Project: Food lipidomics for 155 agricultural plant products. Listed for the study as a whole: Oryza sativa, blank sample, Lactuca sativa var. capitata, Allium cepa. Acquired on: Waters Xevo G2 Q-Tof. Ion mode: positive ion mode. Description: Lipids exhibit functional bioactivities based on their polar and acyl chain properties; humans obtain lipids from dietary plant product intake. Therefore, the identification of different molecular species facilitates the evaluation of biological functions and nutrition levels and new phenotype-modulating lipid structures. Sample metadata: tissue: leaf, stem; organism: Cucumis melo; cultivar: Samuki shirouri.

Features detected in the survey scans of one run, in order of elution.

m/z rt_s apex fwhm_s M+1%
857.531 486 4.4e2 5 -
918.695 486 3.8e2 8 -
695.455 486 3.5e2 7 -
917.707 487 7.0e2 5 -
699.634 487 6.8e2 10 -
894.577 487 4.9e2 5 -
207.163 487 4.5e2 14 -
1078.907 487 3.5e2 10 -
782.730 487 1.6e3 5 -
170.130 487 1.2e3 49 -
111.089 487 7.6e2 4 -
941.813 487 4.7e2 3 -
862.785 487 4.2e2 11 -
964.812 487 3.9e2 7 -
952.791 488 1.2e3 2 -
893.525 488 7.4e2 7 -
892.508 488 6.1e2 2 -
782.573 488 5.7e2 11 -
970.815 488 4.7e2 2 -
778.530 488 4.2e2 8 -
768.668 488 4.0e2 4 -
691.515 488 3.8e2 13 -
895.525 488 3.7e2 4 -
950.825 488 3.7e2 7 -
705.645 489 1.0e3 5 -
756.558 489 9.2e2 10 -
784.573 489 7.3e2 3 -
759.567 489 4.9e2 8 -
907.520 489 4.7e2 8 -
823.742 489 3.9e2 9 -
783.715 489 6.8e2 12 -
427.380 489 5.5e2 4 -
746.682 489 4.6e2 4 -
199.173 489 3.7e2 6 -
773.521 490 7.9e2 4 -
1070.356 490 6.1e2 4 -
724.685 490 5.2e2 6 -
780.565 490 4.7e2 4 -
183.145 490 4.5e2 8 -
723.680 490 3.7e2 3 -
